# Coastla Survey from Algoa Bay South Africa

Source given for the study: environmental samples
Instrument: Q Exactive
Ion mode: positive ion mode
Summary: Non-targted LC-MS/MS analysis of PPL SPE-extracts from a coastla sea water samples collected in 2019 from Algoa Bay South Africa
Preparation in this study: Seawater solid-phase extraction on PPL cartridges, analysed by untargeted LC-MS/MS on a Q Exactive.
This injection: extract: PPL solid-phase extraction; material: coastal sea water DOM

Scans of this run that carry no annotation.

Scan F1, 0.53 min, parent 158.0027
Big peaks (above 30% of base peak): m/z 97.0080, 106.9922, 125.0026
Mid-size peaks (10-30%): m/z 78.9976, 84.9602
Small peaks (below 10%): m/z 102.9705, 116.9860, 134.9965, 158.0025

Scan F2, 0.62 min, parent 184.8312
Big peaks (above 30% of base peak): m/z 84.9602, 102.9032, 161.9399, 179.9504
Small peaks (below 10%): m/z 84.0813, 97.0765, 101.9502, 102.9706, 120.9809, 125.0711, 126.0552, 134.0126, 137.9708, 139.0867, 143.9295, 143.9966, 149.0119, 153.0654, 155.0818, 157.0718, 162.0073, 167.0815

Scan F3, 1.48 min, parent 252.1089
Big peaks (above 30% of base peak): m/z 220.0828, 252.1081
Small peaks (below 10%): m/z 84.0450, 101.0604, 124.0757, 165.1024, 168.0762, 192.0882, 193.0965, 207.0513, 207.1123, 234.1499, 235.1073

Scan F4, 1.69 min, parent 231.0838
Big peaks (above 30% of base peak): m/z 152.1056, 231.0836
Small peaks (below 10%): m/z 84.0813, 84.9601, 95.0494, 100.0758, 126.0916, 173.0786, 185.1322, 188.0930, 213.0017, 213.1256, 213.1788

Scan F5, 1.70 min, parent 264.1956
Big peaks (above 30% of base peak): m/z 152.0567, 264.1956
Small peaks (below 10%): m/z 153.0407

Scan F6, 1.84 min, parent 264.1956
Big peaks (above 30% of base peak): m/z 152.0566, 264.1955
Small peaks (below 10%): m/z 153.0406

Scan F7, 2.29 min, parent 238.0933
Big peaks (above 30% of base peak): m/z 87.0446, 139.0502, 178.0723, 178.1340, 193.0721, 220.0825, 238.0923
Mid-size peaks (10-30%): m/z 111.0444, 111.0555, 192.0877, 194.0674, 221.0670
Small peaks (below 10%): m/z 83.0608, 84.0809, 88.0396, 91.0544, 97.0288, 100.0506, 100.0756, 101.1075, 108.0811, 114.0914, 126.0917, 136.0759, 136.0862, 152.0699, 153.0548, 164.0908, 171.0645, 177.0636, 185.0464, 193.0978, 202.0714, 220.1033, 220.1311, 221.0467

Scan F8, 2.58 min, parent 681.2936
Big peaks (above 30% of base peak): m/z 681.2943
Mid-size peaks (10-30%): m/z 521.2199, 637.3266
Small peaks (below 10%): m/z 84.0814, 98.0598, 110.0603, 138.0551, 176.2077, 343.1331, 361.1463, 477.5661, 552.5549, 639.2573

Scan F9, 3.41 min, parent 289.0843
Big peaks (above 30% of base peak): m/z 203.0001
Mid-size peaks (10-30%): m/z 188.9845, 289.0844
Small peaks (below 10%): m/z 87.0922, 160.9532, 257.1283

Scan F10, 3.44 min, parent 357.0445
Big peaks (above 30% of base peak): m/z 325.0182
Mid-size peaks (10-30%): m/z 264.9968, 266.0048, 357.0465
Small peaks (below 10%): m/z 84.0813, 86.0970, 129.1024, 183.1124, 237.0013, 238.0091, 279.0122, 339.0144

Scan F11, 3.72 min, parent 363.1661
Big peaks (above 30% of base peak): m/z 181.0971, 320.1605, 346.1396, 363.1647
Mid-size peaks (10-30%): m/z 136.0757, 163.0864, 165.0657, 183.0766, 209.0556, 224.1030, 275.1401
Small peaks (below 10%): m/z 83.0496, 84.0811, 86.0969, 95.0497, 95.0859, 97.0653, 109.0651, 112.0760, 116.0707, 120.0812, 122.0604, 137.0707, 138.0548, 138.0915, 160.0870, 164.0701, 166.0494, 168.0654, 182.0814, 185.0925, 207.0767, 226.0816, 302.1498, 303.1336, 345.1378

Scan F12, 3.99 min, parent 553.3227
Big peaks (above 30% of base peak): m/z 143.1179, 171.1127, 288.1204
Mid-size peaks (10-30%): m/z 288.1907
Small peaks (below 10%): m/z 84.0447, 84.0812, 86.0969, 118.0867, 120.0811, 125.0600, 217.1551, 270.1806

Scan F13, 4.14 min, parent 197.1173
Big peaks (above 30% of base peak): m/z 93.0703, 95.0496, 95.0860, 137.0598, 137.0961, 179.0701, 179.1063
Mid-size peaks (10-30%): m/z 79.0548, 81.0705, 91.0547, 97.0288, 107.0858, 109.0651, 109.1014, 119.0857, 123.0807, 133.1012, 139.0753, 151.0754, 151.1118, 161.0958
Small peaks (below 10%): m/z 83.0498, 85.0292, 97.0650, 99.0445, 105.0702, 111.0807, 121.0651, 125.0596, 133.0652, 135.0809, 135.1171, 141.0543, 152.1070, 153.0907, 169.0860

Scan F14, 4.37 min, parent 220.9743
Big peaks (above 30% of base peak): m/z 202.9637, 220.9743
Mid-size peaks (10-30%): m/z 148.9532
Small peaks (below 10%): m/z 119.0857, 161.0959, 175.1116, 203.1059

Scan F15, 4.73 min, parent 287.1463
Big peaks (above 30% of base peak): m/z 215.1253, 265.0341, 287.1459
Mid-size peaks (10-30%): m/z 203.0338, 269.0443
Small peaks (below 10%): m/z 195.0287, 213.0545, 241.0500, 247.0239

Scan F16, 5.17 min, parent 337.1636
Big peaks (above 30% of base peak): m/z 337.1624
Mid-size peaks (10-30%): m/z 99.0444, 168.0480, 206.0930, 319.1162, 319.1542
Small peaks (below 10%): m/z 83.0499, 86.0970, 93.0705, 95.0497, 95.0861, 97.0655, 97.0767, 107.0861, 109.0653, 111.0811, 119.0856, 121.1016, 123.0808, 125.0599, 133.1014, 137.0600, 145.1015, 157.1014, 161.0965, 162.0551, 164.0704, 173.0963, 187.1120, 199.1125, 205.1231, 208.1082, 231.1377, 241.1220, 259.1333, 301.1444

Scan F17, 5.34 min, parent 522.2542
Big peaks (above 30% of base peak): m/z 197.1285, 209.1284
Mid-size peaks (10-30%): m/z 308.1965
Small peaks (below 10%): m/z 84.0814, 126.0552, 164.1069, 180.1021, 181.0973, 181.1335, 192.1020, 405.2494, 486.2332

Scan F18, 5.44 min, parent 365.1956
Big peaks (above 30% of base peak): m/z 365.1941
Mid-size peaks (10-30%): m/z 81.0705, 93.0703, 105.0702, 107.0857, 111.0807, 131.0858, 135.0805, 145.1014, 213.1274, 215.1430, 217.1451, 259.1328, 264.0327, 329.1750
Small peaks (below 10%): m/z 79.0548, 85.0655, 91.0548, 95.0496, 95.0859, 109.0650, 119.0858, 123.0807, 143.0857, 149.0961, 151.0752, 157.1011, 161.0960, 169.1014, 171.1170, 183.1169, 199.1121, 283.1695, 311.1643, 347.1521, 347.1858

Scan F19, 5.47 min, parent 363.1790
Big peaks (above 30% of base peak): m/z 363.1783
Mid-size peaks (10-30%): m/z 209.0785, 345.1695
Small peaks (below 10%): m/z 81.0706, 93.0704, 95.0496, 95.0860, 97.0653, 105.0704, 107.0860, 109.0652, 117.0548, 119.0859, 121.0652, 121.1012, 123.0808, 131.0493, 135.0804, 137.0594, 145.1006, 147.0805, 157.1012, 161.0961, 163.0754, 173.0961, 175.0751, 175.1118, 189.0911, 213.1278, 257.1186, 271.1331, 275.1275, 285.1489, 317.1737, 327.1597, 345.1331

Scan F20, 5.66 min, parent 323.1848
Big peaks (above 30% of base peak): m/z 101.0600, 131.0703, 323.1837
Mid-size peaks (10-30%): m/z 81.0705, 83.0497, 93.0701, 95.0498, 95.0860, 97.0651, 99.0444, 103.0758, 107.0497, 107.0858, 109.0652, 109.1016, 111.0443, 111.0807, 119.0857, 121.0287, 121.1011, 123.0805, 125.0601, 133.1016, 135.0806, 137.0958, 147.0804, 149.0965, 151.0758, 157.1010, 163.1115, 165.0907, 179.1057, 263.8655, 287.1643, 305.1374, 305.1747

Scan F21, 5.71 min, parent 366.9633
Big peaks (above 30% of base peak): m/z 366.9636
Mid-size peaks (10-30%): m/z 282.9423, 344.9427
Small peaks (below 10%): m/z 93.0705, 95.0496, 95.0859, 105.0701, 107.0856, 109.0651, 111.0806, 123.0809, 135.0803, 148.0755, 149.0964, 166.0862, 194.0812, 212.0459, 228.9319, 230.9470, 267.9189, 274.9369, 292.9630, 300.9542, 320.9595, 326.9311, 331.1916, 348.9529, 349.1624, 349.2008

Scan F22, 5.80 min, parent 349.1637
Big peaks (above 30% of base peak): m/z 349.1625
Mid-size peaks (10-30%): m/z 93.0701, 95.0498, 107.0858, 109.0652, 116.0708, 242.1165, 305.1358, 331.1553, 331.1923
Small peaks (below 10%): m/z 91.0547, 95.0861, 97.0653, 99.0443, 105.0705, 109.1017, 119.0859, 121.1014, 123.0806, 131.0852, 133.1013, 135.0808, 137.0959, 145.1016, 151.0755, 157.1011, 161.0961, 173.0963, 175.1122, 187.1118, 215.1075, 243.1387, 285.1499, 303.1598, 313.1438, 313.1799

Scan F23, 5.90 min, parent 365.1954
Big peaks (above 30% of base peak): m/z 365.1940
Mid-size peaks (10-30%): m/z 347.1849
Small peaks (below 10%): m/z 81.0706, 93.0704, 95.0497, 95.0858, 97.0651, 99.0444, 105.0704, 107.0858, 109.0650, 109.1015, 111.0807, 119.0857, 121.0285, 123.0807, 133.1014, 135.0805, 139.0757, 145.1012, 147.0806, 149.0960, 151.0760, 161.0963, 169.1009, 171.1167, 175.1122, 187.1117, 191.1067, 203.1065, 213.1272, 283.1694, 311.1642, 321.1677, 329.1749, 347.1472

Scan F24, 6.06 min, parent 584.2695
Big peaks (above 30% of base peak): m/z 370.1371, 471.1851, 584.2689
Mid-size peaks (10-30%): m/z 409.1851
Small peaks (below 10%): m/z 84.0812, 85.0766, 86.0969, 91.0547, 95.0494, 95.0862, 105.0704, 107.0861, 109.0652, 109.1017, 113.0718, 115.0867, 119.0855, 120.0814, 133.1010, 135.0805, 147.0805, 149.0970, 161.0959, 165.0903, 179.1070, 196.1810, 226.8894, 227.1055, 370.3073, 400.8991, 425.1811, 426.1742, 427.1583, 453.1734, 467.2502, 540.2434

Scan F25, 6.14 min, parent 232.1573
Big peaks (above 30% of base peak): m/z 196.1807
Mid-size peaks (10-30%): m/z 128.1183, 232.1571
Small peaks (below 10%): m/z 140.1181

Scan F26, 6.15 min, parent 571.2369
Big peaks (above 30% of base peak): m/z 357.1054, 458.1532, 571.2368
Small peaks (below 10%): m/z 86.0970, 339.0956, 368.1217, 396.1539, 412.1479, 414.1262, 440.1420, 527.2130, 553.2284

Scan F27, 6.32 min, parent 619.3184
Big peaks (above 30% of base peak): m/z 86.0970, 389.1555
Mid-size peaks (10-30%): m/z 231.1702, 371.1447
Small peaks (below 10%): m/z 132.1019, 168.0656, 184.0612, 185.1651, 187.1435, 204.0868, 213.1602, 214.0715, 215.1394, 230.0653, 232.0820, 257.0775, 275.0884, 299.1604, 327.1552, 343.1516, 345.1660, 361.1607, 488.2210

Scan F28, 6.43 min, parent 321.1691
Big peaks (above 30% of base peak): m/z 321.1680
Mid-size peaks (10-30%): m/z 95.0861, 99.0446, 105.0703, 107.0859, 109.0651, 119.0858, 131.0858, 133.1012, 145.1010, 159.1169, 161.0961, 165.0907, 257.1540, 285.1489, 303.1596
Small peaks (below 10%): m/z 81.0705, 93.0705, 95.0496, 109.1014, 121.1017, 123.0807, 135.0804, 147.0807, 149.0964, 151.0753, 159.0806, 171.1170, 175.1118, 177.0902, 187.1108, 203.1069, 205.1216, 243.1359, 261.1499, 275.1637

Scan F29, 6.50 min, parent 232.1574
Big peaks (above 30% of base peak): m/z 128.1183, 196.1807, 232.1573
Small peaks (below 10%): m/z 164.0948

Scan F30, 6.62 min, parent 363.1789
Big peaks (above 30% of base peak): m/z 363.1784
Mid-size peaks (10-30%): m/z 95.0859, 299.1639, 345.1687
Small peaks (below 10%): m/z 81.0706, 91.0547, 93.0702, 95.0497, 97.0652, 99.0444, 105.0703, 107.0860, 109.0651, 119.0858, 121.0652, 121.1014, 123.0804, 127.0393, 131.0859, 133.1012, 135.0802, 145.1012, 147.0804, 149.0960, 151.0754, 157.1014, 161.0964, 173.0965, 246.1311, 257.1544, 285.1493, 305.1362, 317.1749, 327.1597, 327.1956, 345.2082
